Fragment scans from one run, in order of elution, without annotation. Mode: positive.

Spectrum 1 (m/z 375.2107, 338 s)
peak_mz;RA
163.074;61
165.049;60
205.085;57
229.908;57
242.891;60
264.999;68
297.232;68
310.919;65
328.141;61
334.012;62
337.173;62
357.212;59
373.236;114
375.215;1000

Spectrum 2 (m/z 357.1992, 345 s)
peak_mz;RA
99.988;146
123.116;133
205.091;133
217.155;128
220.939;195
223.126;144
281.212;215
298.909;128
310.181;167
317.102;133
336.899;177
337.176;246
355.285;182
357.202;1000

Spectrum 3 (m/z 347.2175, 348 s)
peak_mz;RA
209.167;5
235.132;10
249.148;6
287.189;6
345.205;32
347.221;1000

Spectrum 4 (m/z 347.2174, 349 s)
peak_mz;RA
159.118;7
183.097;7
186.903;6
235.131;9
246.137;6
249.147;8
254.143;6
255.165;6
265.141;7
277.133;7
303.177;7
327.190;11
345.202;30
347.220;1000

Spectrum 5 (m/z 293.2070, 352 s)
peak_mz;RA
135.116;146
149.131;136
160.133;161
175.151;97
180.149;97
193.125;129
214.123;118
221.157;102
256.129;97
277.218;362
278.214;124
291.157;112
291.198;332
293.209;1000

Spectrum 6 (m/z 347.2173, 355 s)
peak_mz;RA
119.047;9
147.089;9
173.100;8
184.049;9
188.077;12
207.105;9
209.138;11
235.094;10
249.144;19
250.030;10
257.133;11
329.213;9
345.202;80
347.219;1000

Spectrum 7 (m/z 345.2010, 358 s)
peak_mz;RA
110.975;319
163.077;442
171.032;304
182.064;341
191.180;464
211.065;319
213.222;515
229.105;384
246.177;427
249.142;304
250.131;442
300.128;312
343.318;333
345.202;1000

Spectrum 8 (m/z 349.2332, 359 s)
peak_mz;RA
215.127;5
235.132;7
249.145;5
265.157;7
299.122;7
347.219;168
349.236;1000

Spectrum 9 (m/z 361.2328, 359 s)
peak_mz;RA
121.101;28
122.036;28
187.004;27
222.149;28
234.150;32
236.136;25
239.126;25
247.150;25
249.150;24
265.144;85
295.344;27
335.854;25
359.220;53
361.234;1000

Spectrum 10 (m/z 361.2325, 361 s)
peak_mz;RA
121.095;37
221.109;43
234.148;37
245.158;35
259.209;41
261.148;47
265.141;104
268.941;43
275.816;35
279.148;37
302.225;37
320.254;38
359.215;92
361.236;1000

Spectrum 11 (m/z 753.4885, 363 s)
peak_mz;RA
188.072;91
307.198;85
349.237;1000
349.289;56
350.240;170
367.225;574
368.230;262
381.180;55
418.098;74
418.904;67
424.913;61
427.246;469
428.251;213
511.299;61

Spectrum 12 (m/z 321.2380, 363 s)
peak_mz;RA
125.094;107
171.108;81
173.103;84
193.116;97
199.139;87
207.102;257
223.133;101
259.253;80
273.179;95
291.194;358
303.228;189
305.211;240
319.222;95
321.241;1000

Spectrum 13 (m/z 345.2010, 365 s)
peak_mz;RA
105.035;34
133.105;33
156.035;34
163.075;44
163.112;36
173.092;36
176.077;36
185.134;37
206.879;35
243.226;35
246.137;40
295.180;42
343.221;204
345.203;1000

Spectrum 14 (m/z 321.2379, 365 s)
peak_mz;RA
119.079;75
133.100;76
137.030;76
145.101;118
207.096;141
223.138;76
255.187;90
270.077;82
276.920;75
289.175;90
291.191;279
291.254;76
301.215;78
321.239;1000

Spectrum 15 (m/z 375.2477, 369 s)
peak_mz;RA
119.996;92
217.026;78
219.208;80
279.240;111
303.098;102
319.297;99
331.214;90
332.229;87
333.158;89
360.141;89
361.298;87
373.198;80
373.236;128
375.248;1000

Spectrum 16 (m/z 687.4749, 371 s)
peak_mz;RA
349.237;426
350.237;86
361.235;1000
362.240;152

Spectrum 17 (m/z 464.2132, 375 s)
peak_mz;RA
149.066;55
179.074;52
219.073;66
222.152;54
302.107;57
321.202;61
365.143;67
367.227;62
382.864;54
396.203;59
435.033;64
459.175;59
461.263;79
464.218;1000

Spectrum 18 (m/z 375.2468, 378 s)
peak_mz;RA
175.117;65
177.096;63
223.086;96
223.144;77
258.895;79
263.110;73
297.253;68
328.206;93
331.218;93
335.166;72
341.176;67
355.338;87
373.233;1000
375.251;910

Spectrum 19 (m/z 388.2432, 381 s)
peak_mz;RA
125.040;65
171.113;53
172.036;66
188.966;61
207.123;55
236.148;65
285.142;54
297.077;52
334.870;65
350.175;68
385.233;114
386.176;62
386.303;60
388.245;1000

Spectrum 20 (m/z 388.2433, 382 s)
peak_mz;RA
149.090;30
167.058;28
169.096;28
211.088;27
214.075;26
279.194;33
287.209;36
293.173;27
303.159;27
308.132;29
319.239;31
386.228;50
386.274;26
388.247;1000

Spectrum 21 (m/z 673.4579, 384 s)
peak_mz;RA
145.023;81
245.112;79
257.112;100
337.236;188
338.235;70
341.206;76
349.238;268
355.223;95
359.218;1000
360.220;146
361.233;547
362.237;83
363.211;103
376.202;70

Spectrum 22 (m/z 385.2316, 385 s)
peak_mz;RA
121.099;147
136.021;145
183.138;150
209.057;159
258.107;176
271.104;145
289.122;254
307.231;153
339.050;171
342.293;147
349.235;220
383.194;217
383.421;153
385.235;1000

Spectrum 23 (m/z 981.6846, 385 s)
peak_mz;RA
239.095;337
257.106;500
275.116;303
335.187;279
341.202;150
353.202;753
354.202;231
371.210;490
439.242;148
535.332;294
631.423;155
667.444;1000
668.447;317
673.459;185

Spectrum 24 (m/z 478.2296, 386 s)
peak_mz;RA
193.081;18
215.067;12
250.187;13
274.097;11
279.239;12
331.258;22
335.185;12
341.219;11
412.243;11
443.338;16
461.358;37
462.366;27
463.373;14
478.233;1000

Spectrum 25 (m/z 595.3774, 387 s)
peak_mz;RA
135.004;49
139.074;56
161.130;48
202.075;47
278.071;58
279.233;135
297.207;49
319.230;72
337.236;69
361.236;62
367.185;51
417.031;48
593.481;66
595.379;1000

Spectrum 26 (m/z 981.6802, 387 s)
peak_mz;RA
239.099;246
257.106;634
258.108;155
275.117;355
335.188;353
353.200;464
354.198;176
359.211;337
371.210;468
439.238;199
535.329;231
667.445;1000
668.447;285
669.453;301

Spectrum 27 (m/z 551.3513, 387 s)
peak_mz;RA
172.018;73
217.079;89
235.133;126
236.136;76
271.158;70
275.113;79
302.076;70
304.231;72
342.062;75
351.147;75
361.252;75
439.223;73
461.266;72
551.353;1000

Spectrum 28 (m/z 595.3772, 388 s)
peak_mz;RA
169.119;41
219.216;43
277.069;49
281.139;41
313.238;44
394.790;40
435.767;41
481.279;47
494.348;50
509.271;85
563.395;45
592.465;49
593.480;57
595.379;1000

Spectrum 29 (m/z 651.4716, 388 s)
peak_mz;RA
235.130;458
236.132;104
319.229;45
335.194;30
337.235;1000
338.238;240
339.238;30

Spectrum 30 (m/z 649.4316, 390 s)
peak_mz;RA
177.122;71
207.100;58
235.130;268
236.130;110
257.100;70
319.225;63
337.233;1000
337.312;44
338.237;190
339.243;49
353.201;95
364.276;78
371.206;104
649.440;73

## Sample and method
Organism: Cyanobacteria
Acquired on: maXis
Preparation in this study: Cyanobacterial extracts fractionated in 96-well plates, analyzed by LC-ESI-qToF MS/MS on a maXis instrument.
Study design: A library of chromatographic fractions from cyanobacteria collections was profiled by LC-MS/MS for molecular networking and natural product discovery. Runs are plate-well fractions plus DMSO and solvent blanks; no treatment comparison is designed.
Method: LC-ESI-qToF MS/MS, maXis
Dataset: Cyanobacteria
